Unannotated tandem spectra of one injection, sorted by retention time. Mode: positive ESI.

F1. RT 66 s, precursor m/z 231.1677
>70%	116.0717
30-70%	120.0892
10-30%	106.9049; 110.0741; 113.0326; 113.0959; 117.0869; 117.1116; 121.9842; 129.1024; 132.1048; 140.1508; 141.0223; 141.1119; 142.0648; 164.1239; 165.0745; 167.0181; 167.1247; 169.0742; 172.0735; 181.1024; 197.0707; 198.1050; 229.1487
<10%	107.0529; 163.0399; 183.0938

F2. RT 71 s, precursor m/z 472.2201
>70%	211.1020
30-70%	229.1144; 454.2283
10-30%	102.0467; 129.1105; 130.0360; 153.0501; 158.1319; 159.1136; 169.0773; 172.0778; 173.0856; 180.1101; 181.0947; 187.0919; 201.1119; 208.1156; 209.0947; 213.0915; 227.0950; 229.1439; 233.1474; 244.0887; 246.1132; 277.1120; 355.1545; 393.1379; 398.1031

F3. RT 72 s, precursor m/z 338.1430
>70%	199.0706; 227.0683; 245.0758
30-70%	102.0565; 130.0517; 148.0623; 157.0995; 181.0583; 217.0815
10-30%	139.0832; 167.0823; 170.0453; 173.0908; 185.0912; 187.1150; 197.0891; 197.1267; 235.0872; 246.0730; 280.1209; 296.1261; 298.1434
<10%	155.0784; 158.1040; 166.0756; 166.0934; 198.0921; 326.1324

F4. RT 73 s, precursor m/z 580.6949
>70%	201.1272
30-70%	129.1121; 130.0425; 147.0747; 240.1276; 245.0692; 262.0646; 262.1095; 343.1322
10-30%	156.1036; 177.0366; 183.0958; 199.0703; 227.0505; 228.1043; 229.1203; 244.0724; 244.1137; 246.1743; 256.0865; 274.1121; 307.1464; 355.1429; 409.1256; 427.1767; 438.1954; 461.1504; 484.2085

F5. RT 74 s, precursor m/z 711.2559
>70%	413.1913
30-70%	227.1006; 296.1225; 344.1683; 613.2769
10-30%	140.0095; 165.0635; 167.0806; 199.1175; 211.1045; 229.1102; 229.1245; 247.1329; 252.0948; 278.1089; 297.1162; 321.1088; 321.1446; 322.1529; 345.1886; 349.1522; 350.1482; 414.2008; 478.1744; 576.1894; 577.2460; 595.2703; 613.2383

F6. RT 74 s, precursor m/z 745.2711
>70%	397.1342
30-70%	199.0634; 201.1229; 328.1107; 415.1478; 608.2114
10-30%	147.0745; 217.0779; 226.1304; 231.1107; 233.1481; 276.1216; 297.0357; 300.1161; 311.0732; 312.1637; 387.1481; 398.1262; 415.1089; 495.0841; 495.1569; 496.1043; 500.2204; 510.2079; 528.2684; 647.2656; 647.3141; 648.2311

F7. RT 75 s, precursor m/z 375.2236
>70%	120.0791; 136.0738; 233.1296
30-70%	102.0532; 129.1022; 130.0494; 157.0931; 171.1112
10-30%	101.0673; 116.0688; 121.0829; 129.0699; 130.0820; 143.1175; 159.0829; 165.0986; 181.0616; 187.1200; 199.1842; 205.1133; 215.1193; 217.0844; 261.1323; 262.0997; 279.1408; 300.1277; 301.1227; 328.1252

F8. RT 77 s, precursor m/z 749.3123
>70%	120.0758; 147.0764; 276.1302
30-70%	165.1001; 258.0988; 328.1152; 345.1530; 474.1961; 749.3094
10-30%	121.0838; 129.0959; 171.0779; 198.0839; 199.0763; 231.1047; 243.0682; 248.1416; 249.1369; 259.0970; 259.1198; 310.1043; 311.0934; 338.0999; 387.1618; 397.1529; 456.1504; 484.1734; 603.2852

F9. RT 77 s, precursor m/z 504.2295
>70%	243.1330
30-70%	133.0590; 198.0759; 244.0876
10-30%	116.0423; 129.0692; 130.0576; 132.0846; 155.1169; 156.0760; 157.1317; 182.0489; 197.1285; 203.1148; 211.1067; 213.0808; 216.0683; 217.0798; 230.1094; 233.1095; 241.0752; 244.1282; 310.1169; 326.1134; 328.1080; 338.0993; 339.1108; 373.1309

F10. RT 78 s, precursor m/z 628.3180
>70%	244.1643
30-70%	314.1158; 628.3138
10-30%	226.1554; 245.1628; 315.1941; 385.1360; 386.1479
<10%	104.0538; 110.0713; 118.8932; 129.1009; 141.1018; 156.0980; 169.0665; 169.0903; 213.1384; 217.0805; 231.0733; 244.0952; 247.1011; 259.1407; 299.0961; 341.2359; 352.1470; 381.1937; 431.4655; 586.0187

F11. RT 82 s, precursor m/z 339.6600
>70%	235.0792; 304.0950
30-70%	130.0540; 136.0748; 147.0747; 322.1068
10-30%	110.0698; 133.0574; 135.0713; 136.0372; 140.0538; 187.0911; 190.0601; 193.0942; 197.1323; 218.0628; 227.1020; 231.0748; 236.0789; 244.1298; 272.1725; 287.1550; 294.0723; 294.1123; 302.1433; 304.0602; 304.2268; 305.1039

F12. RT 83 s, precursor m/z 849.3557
>70%	245.0798; 475.1777
30-70%	262.1068; 346.1124; 346.1347; 457.1702; 588.2719; 716.2842
10-30%	217.0916; 231.1036; 242.1592; 244.0923; 262.0839; 358.1606; 358.1826; 375.1654; 447.1611; 476.1448; 476.1720; 486.2322; 552.2325; 560.2318; 560.2808; 570.2401; 588.2176; 589.2009; 589.2726; 832.2600

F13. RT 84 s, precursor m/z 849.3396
>70%	475.1704
30-70%	231.1025; 245.0835; 262.1059; 346.1200; 358.1660; 375.1919; 560.2632; 588.2611; 716.3196
10-30%	203.1059; 212.1031; 217.0925; 242.1590; 243.1511; 244.0995; 245.0409; 299.1766; 341.1675; 347.1223; 358.1280; 457.1532; 475.2477; 476.1737; 486.2419; 487.2027; 570.2354; 589.2681

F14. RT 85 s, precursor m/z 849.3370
>70%	475.1691; 849.3396
30-70%	231.0982; 245.0820; 262.1055; 346.1275; 358.1599; 375.1952; 560.2695; 588.2441; 716.2925
10-30%	225.1153; 232.0981; 242.1510; 244.0985; 316.1026; 328.1183; 374.1191; 441.2014; 447.1688; 457.1470; 459.1953; 476.1711; 487.1952; 570.2373; 588.1784; 589.2682; 717.3060

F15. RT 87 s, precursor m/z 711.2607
>70%	413.2000
30-70%	227.1017; 296.1197; 321.1554; 344.1795; 349.1476; 414.2050; 478.1884
10-30%	139.0807; 167.0784; 183.0785; 199.1055; 297.1257; 326.1660; 345.1886; 350.1503; 368.0863; 450.1944; 577.2604; 594.1758; 595.2794; 613.2968; 711.2638
<10%	322.1611; 324.1585; 354.1721; 367.1631; 479.1795

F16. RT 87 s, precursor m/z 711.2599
>70%	413.2056
30-70%	296.1271; 344.1844; 349.1495
10-30%	167.0839; 199.1057; 225.0809; 227.1045; 229.1172; 252.0950; 268.1278; 297.1298; 321.1546; 326.1714; 345.1878; 395.1917; 414.2086; 450.1961; 478.2001; 479.1971; 595.2786; 613.2900; 614.2777
<10%	244.1274; 342.1689; 350.1533; 531.2650; 594.1891

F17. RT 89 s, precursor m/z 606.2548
>70%	203.0903; 217.0753
30-70%	199.0572; 231.0815; 245.0648; 475.1474
10-30%	102.0545; 102.0639; 130.0594; 168.0563; 199.0893; 203.1189; 213.0763; 215.1278; 229.0304; 231.1191; 243.1235; 245.0993; 246.0572; 251.0941; 310.1192; 328.0923; 335.0598; 346.0760; 363.0899; 376.1522; 376.1804; 588.2084

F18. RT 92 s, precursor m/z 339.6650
>70%	235.0762; 304.1058
30-70%	227.1040; 322.0884; 322.1144
10-30%	130.0471; 147.0696; 161.0806; 165.0710; 174.0496; 190.0648; 217.0846; 218.0540; 234.9962; 236.0737; 237.0720; 244.1208; 280.1585; 294.1115; 304.0125; 315.0695; 323.1112
<10%	99.0924; 231.1238; 261.0803; 271.0636; 294.0116; 305.1221

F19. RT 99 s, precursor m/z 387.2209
>70%	229.1522
10-30%	131.0827; 230.1585
<10%	116.0717; 129.0585; 133.0600; 140.0665; 141.0780; 142.0483; 144.0685; 157.0656; 159.0860; 169.0727; 183.1453; 187.0920; 199.0616; 199.1423; 204.0855; 215.1187; 223.1505; 249.1212; 262.1167; 278.1110; 282.1003; 286.1428; 298.1257; 341.2177; 352.1378

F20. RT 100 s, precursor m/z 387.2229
>70%	229.1584
10-30%	171.1531; 230.1600
<10%	101.0677; 117.0810; 130.0485; 131.0780; 136.0773; 141.1105; 145.0980; 147.0728; 153.0511; 156.0954; 157.0921; 165.0829; 176.0877; 224.0221; 229.0786; 238.1217; 241.1324; 250.1173; 264.1181; 265.1085; 269.1162; 270.1237; 313.1342; 329.1497; 360.2159

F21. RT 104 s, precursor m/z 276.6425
>70%	110.0706
10-30%	101.0771; 111.0755; 116.0693; 155.0894; 169.1324; 185.0949; 209.1097; 221.1030; 227.1104; 248.1257; 249.0997; 266.1236
<10%	96.0474; 102.0404; 116.0512; 117.0710; 138.0692; 143.1196; 153.0973; 178.0851; 184.1077; 196.1437; 215.0864; 223.1667; 229.1527; 237.1234; 268.0634

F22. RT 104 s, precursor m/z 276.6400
>70%	110.0704
30-70%	266.1160
10-30%	110.0281; 110.1208; 111.0718; 120.0802; 125.1107; 138.0609; 155.1040; 160.0768; 168.0713; 169.1504; 181.1035; 187.1369; 203.0984; 204.0555; 209.1045; 210.1252; 212.1317; 213.0923; 214.0925; 223.1510; 227.1134; 227.1533; 228.1175; 245.1630; 249.0891; 261.1157

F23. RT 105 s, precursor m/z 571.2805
>70%	187.1090
30-70%	201.1176; 268.0984
10-30%	147.0872; 156.1023; 185.0598; 199.0748; 217.0851; 217.1374; 226.1203; 240.1051; 244.1386; 245.0779; 258.1093; 286.1034; 287.1353; 311.1734; 339.1691; 428.2072
<10%	110.0668; 143.0784; 171.0801; 173.1097; 181.0603; 236.1434; 338.1151; 367.1808; 454.1830

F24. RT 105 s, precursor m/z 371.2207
>70%	129.0960
30-70%	240.1344; 270.2054
10-30%	110.1162; 111.0850; 130.1009; 136.0623; 145.0768; 147.1196; 148.0755; 179.0742; 185.0977; 194.0982; 195.1131; 222.1258; 223.1338; 224.0954; 228.0909; 229.1652; 258.1550; 266.2295; 269.1628; 271.9457; 296.6805; 305.6997; 327.0273; 333.9671; 353.2159

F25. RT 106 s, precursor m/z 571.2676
>70%	187.1057
30-70%	240.1074; 268.0840; 286.1088
10-30%	130.0487; 138.0529; 171.0972; 185.0587; 186.0715; 188.1034; 188.1257; 199.1210; 201.1102; 201.1328; 215.0971; 226.1100; 227.0681; 229.0922; 251.0945; 258.1130; 258.1441; 263.1139; 269.0999; 285.1591; 287.1258; 314.1681; 339.1911; 428.1962

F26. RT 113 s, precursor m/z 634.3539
>70%	244.1288
30-70%	344.1808
10-30%	129.1002; 147.0765; 199.1075; 227.1034; 229.1140; 245.1289; 292.1657; 391.2363; 634.3611
<10%	130.0469; 157.0988; 159.0738; 185.0902; 201.0842; 215.1399; 219.1032; 227.1353; 229.1628; 247.1291; 256.1701; 314.1429; 343.2023; 345.1848; 373.2209; 413.1974; 431.2110

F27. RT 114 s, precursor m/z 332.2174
>70%	187.1413
10-30%	142.1256; 143.1175
<10%	101.0686; 110.0708; 120.0804; 129.0986; 141.1031; 142.0847; 144.0640; 152.1152; 158.0887; 166.0604; 168.0034; 169.0964; 169.1385; 170.1176; 185.1587; 188.1502; 199.0839; 209.0617; 212.1052; 235.0859; 238.1545; 241.1626; 281.0780; 294.2187; 309.1328

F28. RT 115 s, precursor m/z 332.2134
>70%	187.1384
10-30%	101.0712; 141.0973; 142.1201; 143.1205; 188.1393
<10%	96.0744; 113.1041; 119.0830; 120.0750; 124.1118; 125.1148; 132.0348; 132.0874; 142.0845; 143.1511; 148.0575; 152.0831; 152.1049; 153.9815; 169.0991; 171.1129; 185.1012; 187.1807; 197.1369; 240.0884; 245.1606; 276.0701

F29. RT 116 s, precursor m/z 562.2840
>70%	173.1215; 187.1374; 215.1308; 249.0658
30-70%	189.0456; 197.1220; 198.1296; 201.1217; 215.1023; 296.1950; 348.1371; 449.1846
10-30%	110.0613; 134.0445; 142.1202; 155.1075; 187.1056; 188.1452; 214.0168; 216.1042; 231.0553; 250.0680; 297.1913; 316.1333; 413.1274; 429.2261; 501.2034; 562.2803

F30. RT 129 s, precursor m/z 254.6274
>70%	110.0713
30-70%	227.1079
10-30%	141.0643; 143.1092; 156.0768; 166.0646; 209.1010; 228.1090; 235.1283; 251.1467
<10%	95.0601; 111.0922; 154.9904; 158.0555; 164.0837; 167.0592; 169.0671; 176.1196; 178.1239; 198.1293; 210.0957; 223.1556; 229.0000; 234.1260; 237.0838; 237.2122; 238.0760; 246.1296

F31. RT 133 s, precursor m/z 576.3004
>70%	217.1299; 314.1701; 428.2149
30-70%	245.1261; 331.1640; 576.2986
10-30%	120.0792; 126.0572; 215.1391; 218.1361; 226.1175; 234.1076; 235.1180; 246.1348; 266.1236; 315.1725; 363.1789; 419.7205; 429.2141; 500.2370; 573.3229; 574.3165
<10%	110.0681; 198.1253; 249.0992; 259.1363; 420.2194; 470.2363

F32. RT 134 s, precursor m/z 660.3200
>70%	244.0918; 391.1442; 660.3135
30-70%	215.1356; 244.1243; 258.1076; 259.0943; 374.1170; 490.2120
10-30%	133.0589; 169.1035; 171.1182; 185.1682; 198.0842; 216.0934; 217.0987; 226.1259; 270.1977; 276.1150; 343.1683; 356.1190; 367.1938; 369.1866; 392.1496; 400.1846; 485.2622; 642.3186; 658.3392

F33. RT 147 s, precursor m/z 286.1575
>70%	215.1371
30-70%	197.1272
10-30%	213.0872; 230.1097; 243.1327
<10%	110.0709; 115.0824; 116.0325; 120.0796; 129.0656; 133.0602; 143.1159; 156.0779; 170.1103; 170.1345; 171.0731; 175.1021; 185.1660; 195.1066; 199.0714; 212.1398; 216.1443; 217.0799; 217.1340; 225.1164; 228.1033; 243.0951; 251.1408

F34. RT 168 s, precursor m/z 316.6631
>70%	302.1523
30-70%	127.0886; 129.1045
10-30%	141.1044; 155.0815; 186.1245; 188.0707; 205.1015; 284.1261; 303.1576
<10%	130.0676; 146.0593; 155.1154; 156.0813; 157.1364; 159.0913; 165.1385; 169.0948; 175.0959; 187.1253; 197.1249; 201.1254; 214.1289; 226.1539; 249.1272; 254.1487; 256.1381; 285.1294

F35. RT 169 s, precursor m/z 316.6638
>70%	302.1479
30-70%	127.0863; 129.1002; 155.0801
10-30%	110.0735; 141.0995; 156.0823; 157.1295; 169.1003; 186.1266; 188.0668; 197.1248; 201.1191; 205.0952; 214.1146; 223.1521; 235.1129; 249.1232; 253.1278; 256.1285; 303.1515
<10%	102.0553; 159.0908; 176.0906; 187.1239; 212.1435; 237.1196; 285.1219

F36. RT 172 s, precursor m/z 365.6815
>70%	244.1645
30-70%	167.0842; 245.1599; 294.1715
10-30%	116.0682; 129.0989; 147.1103; 157.1012; 167.0633; 172.1201; 180.1081; 183.1611; 195.1273; 203.1257; 215.0825; 217.1322; 218.1470; 219.1296; 224.0633; 226.1485; 227.1572; 245.0982; 245.1270; 249.0392; 251.1306; 286.1465; 292.1990; 313.1464

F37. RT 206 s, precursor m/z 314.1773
>70%	217.1326
30-70%	245.1272
10-30%	120.0796; 155.0797; 218.1360
<10%	116.0699; 119.0507; 127.0839; 136.0748; 155.1142; 158.0934; 166.0942; 173.0930; 183.1481; 229.1548; 230.1533; 234.0971; 235.1398; 246.1322; 247.1324; 252.1394; 263.1471; 266.1219; 274.1612; 284.1418; 285.0953; 298.1534; 302.1444

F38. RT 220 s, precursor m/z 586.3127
>70%	301.1526; 365.2244
30-70%	136.0776; 183.1528; 212.1028; 217.1394; 235.1467; 284.1210; 302.1378; 337.2206
10-30%	115.0903; 155.0814; 187.0730; 204.1059; 213.0882; 229.1568; 230.1100; 245.1247; 252.1344; 252.1469; 263.1302; 283.1386; 285.1253; 338.2093; 338.2356; 360.1984; 399.1941; 479.2632

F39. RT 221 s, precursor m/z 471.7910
>70%	116.0703; 136.0745; 183.1483; 211.1467
30-70%	110.0717; 155.0800; 178.1343; 201.1210; 212.1025; 217.1362; 223.1448; 229.1552; 235.1419; 245.1298; 251.1430; 268.1636; 363.2161; 378.2210; 399.2103; 440.2517; 447.2819
10-30%	252.1511; 254.1508; 295.1915; 309.1588; 334.1822; 337.2123; 346.2339

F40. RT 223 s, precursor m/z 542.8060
>70%	212.1006; 263.1375; 360.1880
30-70%	197.1277; 230.1118; 296.1967
10-30%	155.0801; 169.1346; 183.1462; 195.1057; 213.1095; 215.1343; 217.1332; 226.1120; 229.1581; 264.1422; 298.1796; 331.1630; 337.2170; 361.1932; 395.2650; 397.2401
<10%	136.0746; 211.1483; 227.1060; 233.1319; 245.1201; 369.2514

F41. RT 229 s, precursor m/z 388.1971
>70%	171.1504; 368.6652
30-70%	297.1410; 311.1456; 320.1541; 345.6787; 359.6852; 360.1557; 361.6645
10-30%	126.0582; 177.1045; 302.1323; 311.1150; 332.6985; 346.1613; 346.1830; 347.1754; 362.1554; 369.1829; 369.6766

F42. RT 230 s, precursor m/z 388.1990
>70%	171.1454; 368.6651
30-70%	209.0937; 297.1516; 307.1591; 347.0992; 361.6644; 369.1696
10-30%	174.0630; 249.1187; 265.1322; 280.1218; 311.1309; 343.1519; 345.6538; 351.1487; 359.6722; 385.1394

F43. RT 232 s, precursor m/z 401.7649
>70%	251.1529
30-70%	229.1556; 364.2267; 376.2027
10-30%	110.0670; 166.0459; 166.0648; 183.1602; 211.1550; 223.1545; 230.1626; 233.1478; 234.1136; 261.1117; 261.1333; 279.1272; 377.1984; 377.2308
<10%	132.1242; 167.0562; 178.1332; 184.1581; 211.1313; 217.1409; 230.1405; 263.1522; 296.2388; 364.1307

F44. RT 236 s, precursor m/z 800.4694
>70%	362.1815; 800.4779
30-70%	211.1427; 447.2784; 475.2767
10-30%	116.0723; 155.0746; 183.1475; 212.1481; 215.1416; 229.1580; 244.1386; 302.1487; 326.2134; 363.2021; 448.2685; 473.2691; 476.2769; 484.3123; 498.3280; 512.2694; 572.3310; 625.3573; 685.3510; 685.4026; 685.4357; 686.3858; 686.4290

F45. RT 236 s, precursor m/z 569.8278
>70%	229.1556; 245.1103
30-70%	120.0791; 185.1616; 199.1448; 227.1036; 230.1164; 342.1818; 422.2441; 455.2736
10-30%	126.0473; 136.0753; 156.1134; 171.1499; 183.1527; 186.1275; 199.1042; 200.1344; 213.1624; 217.1348; 243.1315; 343.1951; 358.1922; 427.2724; 456.2665; 472.2661; 472.2973; 473.2558

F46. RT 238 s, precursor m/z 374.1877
>70%	136.0771; 233.1336
30-70%	116.0710; 120.0828; 231.1165
10-30%	116.0941; 120.0508; 121.0833; 137.0821; 183.1569; 194.1155; 201.1287; 211.1333; 213.1398; 215.1375; 233.1744; 234.1269; 235.1066; 245.0583; 257.1576; 259.1216; 261.1213; 268.1691; 279.9883; 280.9722; 297.0986; 302.1475; 329.1978

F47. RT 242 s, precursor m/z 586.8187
>70%	245.1104
30-70%	229.1495; 583.3135
10-30%	120.0803; 166.0920; 211.1450; 212.1021; 217.1264; 219.1461; 227.0977; 246.1130; 247.1441; 326.1949; 342.1824; 374.1654; 392.1770; 455.2572; 467.2448; 472.2860; 558.0182; 584.3251
<10%	101.0681; 199.0894; 213.1602; 261.1465; 356.2104; 427.2636; 512.2850

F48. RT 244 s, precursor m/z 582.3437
>70%	244.1285
10-30%	211.1396; 217.1355; 229.1477; 245.1256; 310.2068
<10%	130.0479; 147.0709; 155.0768; 167.0865; 184.1471; 197.1230; 227.0919; 228.1711; 230.1123; 251.1450; 284.1491; 302.1466; 356.2010; 399.2090; 423.2821; 455.2282; 455.2737; 462.7478; 506.3356; 512.2806; 553.3173; 566.3486

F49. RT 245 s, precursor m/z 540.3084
>70%	360.1876
30-70%	155.1140; 197.1297; 200.1327; 263.1378; 296.1940; 395.2746
10-30%	99.0680; 116.0761; 127.0825; 183.1151; 185.1611; 215.1323; 229.1411; 244.1218; 253.1644; 273.1594; 303.1407; 325.1884; 364.1309; 395.1784; 396.2106; 410.1902; 441.2325; 455.2325; 486.2234; 504.2077; 527.2624

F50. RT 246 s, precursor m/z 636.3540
>70%	227.1021; 583.3175
30-70%	166.0832; 199.1039; 245.1240; 455.2554; 491.2336
10-30%	110.0766; 120.0814; 171.1477; 199.1489; 211.1480; 217.1292; 220.1491; 228.1023; 229.1474; 230.1107; 261.1639; 265.1504; 278.1625; 326.1875; 336.1653; 340.6962; 405.2054; 472.2941; 486.2688; 575.7618; 584.3159

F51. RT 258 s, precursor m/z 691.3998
>70%	344.1790; 583.3236
30-70%	211.1434; 227.0995; 245.1161; 455.2705; 584.3240
10-30%	169.1337; 183.1495; 228.1034; 229.1157; 229.1579; 242.1545; 245.1569; 246.1175; 326.1886; 338.1492; 342.1731; 376.2126; 391.2121; 424.7563; 426.2572; 427.2667; 456.2782; 467.7173; 472.2888; 555.3375; 584.3721

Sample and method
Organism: Vibrio coralliilyticus
Acquired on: maXis
Study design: Oculina patagonica corals and the pathogens Vibrio mediterranei and Vibrio coralliilyticus were studied alone and together, in petri-dish cultures and in coral experiments at 20 and 28 °C. Corals were uninfected, infected, or exposed to vibrios enclosed in dialysis membranes. The aim was to see how Vibrio competition changes coral metabolomes.
Setting: 20 °C
Method: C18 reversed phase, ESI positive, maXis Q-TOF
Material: bacterial culture
Treatment: monoculture
Title: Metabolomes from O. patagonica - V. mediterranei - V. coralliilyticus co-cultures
